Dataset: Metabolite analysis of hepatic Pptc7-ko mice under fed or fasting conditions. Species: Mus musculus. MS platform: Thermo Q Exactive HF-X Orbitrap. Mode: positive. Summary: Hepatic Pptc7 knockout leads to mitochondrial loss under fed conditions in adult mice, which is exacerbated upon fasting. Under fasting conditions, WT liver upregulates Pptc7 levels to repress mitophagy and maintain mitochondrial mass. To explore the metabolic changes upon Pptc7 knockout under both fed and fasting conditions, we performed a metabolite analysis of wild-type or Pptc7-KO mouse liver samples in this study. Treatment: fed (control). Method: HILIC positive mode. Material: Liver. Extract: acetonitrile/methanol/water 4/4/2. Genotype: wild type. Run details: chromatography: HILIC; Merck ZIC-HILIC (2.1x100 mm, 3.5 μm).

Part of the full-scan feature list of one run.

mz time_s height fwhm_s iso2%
316.1748 58 3.3e6 3 -
344.2271 58 3.3e6 5 -
222.1273 58 2.6e6 5 -
129.0545 58 2.2e6 3 -
496.2701 58 1.8e6 4 -
349.1824 58 1.6e6 4 -
83.0496 58 1.1e6 3 -
983.5751 58 1.1e6 6 32
147.0649 58 1.0e6 4 -
812.5451 58 8.4e5 4 -
379.0887 58 7.2e5 4 -
69.0340 58 5.2e5 4 -
344.2065 58 4.7e5 5 -
239.1540 58 4.5e5 4 -
381.1513 58 3.7e5 7 -
119.0856 58 3.4e6 10 -
107.0857 58 2.7e6 3 -
176.1068 58 1.8e6 3 -
362.1565 58 1.4e6 4 -
111.0442 58 1.4e6 3 -
327.2006 58 1.0e6 5 -
626.2612 58 8.1e5 4 -
85.0288 58 7.7e5 4 -
105.0701 58 7.4e5 3 -
802.4771 58 4.8e5 5 -
809.5154 58 4.0e5 7 -
625.5162 58 3.4e5 10 -
102.0552 59 1.5e6 9 -
628.2607 59 1.1e6 5 -
548.2347 59 9.8e5 4 -
643.2313 59 8.1e5 4 -
118.0652 59 7.6e5 5 -
649.2398 59 5.5e5 3 -
472.2744 59 5.5e5 6 -
836.4199 59 4.2e5 4 -
197.9801 59 3.9e5 3 -
261.1990 59 2.8e6 6 -
791.4540 59 1.0e6 10 -
393.2086 59 6.0e5 7 -
477.2300 59 5.8e5 5 -
403.1332 59 5.2e5 5 -
197.1194 59 4.2e5 4 -
108.0558 60 1.7e6 20 -
197.9452 60 1.2e6 6 -
198.3076 60 1.0e6 3 -
355.3310 60 4.0e5 5 -
714.5055 60 3.7e5 8 -
84.0448 60 3.5e5 11 -
217.1544 60 5.3e5 5 -
580.4154 60 4.1e5 6 -
388.2532 61 2.0e6 7 -
203.1385 61 1.1e6 6 -
514.3760 61 6.0e5 5 -
301.2301 61 1.7e6 7 -
212.1641 61 4.7e5 9 -
521.2555 61 4.2e5 7 -
371.2270 61 4.2e5 8 -
112.1122 61 4.2e5 9 -
134.0810 62 1.8e6 9 -
226.1796 62 1.5e6 14 -
260.1286 62 8.0e5 6 -
785.4990 62 3.4e5 6 -
266.1721 62 5.5e5 8 -
238.1467 63 1.6e6 6 -
446.2528 63 6.0e5 48 -
200.0888 63 4.5e5 7 -
458.2893 63 3.4e5 8 -
139.0500 64 5.2e5 5 -
177.0656 64 3.3e6 6 -
289.2480 65 1.5e6 6 -
383.1435 65 1.2e6 9 -
113.0711 65 1.0e6 9 -
960.5418 65 6.8e5 4 -
712.2995 65 6.1e5 4 -
391.1862 65 5.1e5 4 -
337.1246 65 4.9e5 8 -
385.1400 65 3.6e5 9 -
812.5131 65 3.5e5 7 -
154.0496 65 2.0e6 6 -
136.0391 65 7.1e5 7 -
520.2699 65 4.1e5 17 -
536.8906 65 3.9e5 9 -
150.0548 66 7.6e5 12 -
168.0652 67 1.5e6 12 -
432.2795 67 1.3e6 9 -
239.0666 67 5.0e5 6 -
127.0865 67 4.7e5 16 -
247.1147 67 3.3e6 8 -
320.1495 67 1.1e6 8 -
100.0760 67 7.4e5 15 -
225.1328 67 7.1e5 8 -
575.5026 67 4.2e5 8 -
577.5180 67 3.9e5 7 -
239.1120 67 3.8e5 23 -
565.2821 67 3.6e5 9 -
277.1761 68 1.4e6 6 -
106.0459 68 9.2e5 201 -
298.1676 68 3.1e6 8 -
112.0507 68 6.4e5 22 -
549.1831 69 1.0e6 9 65
560.3268 69 8.0e5 9 -
256.0744 69 5.1e5 8 -
204.0920 70 3.1e6 10 -
218.2111 70 1.4e6 14 -
268.9979 70 3.7e5 28 -
558.9039 70 3.4e5 10 -
395.1669 70 2.0e6 20 -
476.3057 70 1.2e6 9 -
664.2967 70 1.0e6 10 -
251.0899 71 5.1e5 10 -
296.0983 72 2.6e6 10 -
219.0625 72 1.2e6 9 -
152.9482 72 6.7e5 32 -
558.4017 72 5.1e5 10 -
196.1441 72 3.8e5 10 -
222.0545 72 3.8e5 44 -
181.1067 72 3.2e6 11 -
421.3164 72 1.0e6 59 -
317.2072 72 7.5e5 7 -
198.1330 72 6.5e5 4 -
189.1230 72 5.6e5 7 -
865.5338 72 4.6e5 7 -
665.2992 72 4.1e5 10 -
205.0924 72 4.1e5 8 -
609.3081 72 3.4e5 10 -
912.5378 73 1.7e6 10 19
392.2112 73 5.9e5 10 -
288.1489 74 1.0e6 7 -
103.9555 74 4.4e5 49 -
604.3529 75 9.7e5 10 -
502.7102 75 4.3e5 23 -
411.7793 75 3.9e5 33 -
721.5055 75 1.2e6 58 -
242.1052 75 6.3e5 10 -
361.2728 75 4.1e5 31 -
580.9168 75 3.8e5 15 -
252.1083 75 3.5e5 11 -
520.3321 77 1.1e6 10 -
384.7712 77 9.7e5 6 -
256.8499 77 5.2e5 6 -
190.1621 77 3.7e5 8 -
580.4151 79 4.4e5 13 -
494.2665 79 4.4e5 8 -
154.0860 80 2.2e6 21 -
161.0918 80 5.5e5 12 -
130.1226 80 4.2e5 12 -
112.0588 81 5.7e5 31 -
120.0808 81 5.1e5 13 -
731.4897 81 5.1e5 8 -
165.1020 81 3.7e5 7 -
285.2167 82 1.1e6 13 -
357.1987 82 4.6e5 7 -
496.2720 82 2.1e6 22 -
648.3790 82 1.1e6 12 -
291.2717 82 6.9e5 34 -
518.3110 83 5.5e5 7 -
183.1489 84 3.4e5 15 -
339.1188 84 5.3e5 9 -
134.0599 85 7.9e5 5 -
564.3579 85 7.0e5 13 -
257.9801 85 6.6e5 5 -
159.0625 85 4.6e5 15 -
290.2683 85 3.7e6 33 -
497.2755 85 5.6e5 21 -
233.1855 85 5.0e5 9 -
602.4280 86 4.7e5 16 -
182.1285 89 5.7e5 10 -
692.4050 90 1.0e6 12 -
172.0399 90 5.0e5 19 -
187.1438 90 4.6e5 16 -
483.2958 90 3.7e5 16 -
104.0709 92 1.1e6 9 -
365.1776 92 3.5e5 16 -
464.2822 93 4.3e6 17 -
257.1676 93 2.2e6 11 -
457.1802 93 2.1e6 12 34
402.2630 93 1.2e6 8 -
694.4945 93 8.1e5 41 -
607.3901 93 5.9e5 52 -
250.1833 93 5.3e5 10 -
273.1447 93 4.8e5 10 -
545.2702 93 3.7e5 16 -
750.5201 93 3.4e5 25 -
167.0924 94 9.3e5 12 -
608.3849 94 7.5e5 13 -
435.1982 94 3.6e5 9 -
192.1226 94 8.5e5 20 -
150.0581 94 7.7e5 13 -
86.0605 94 7.0e5 18 -
301.2301 95 7.5e5 7 -
311.2112 95 4.4e5 6 -
288.2527 96 3.9e6 362 -
148.9931 96 3.1e6 19 -
708.5103 96 2.8e6 20 12
522.2852 96 2.8e6 16 -
123.9407 96 2.1e6 59 -
233.9144 96 1.4e6 13 -
460.2683 96 1.4e6 47 -
235.9126 96 1.2e6 12 -
324.8449 96 1.2e6 14 -
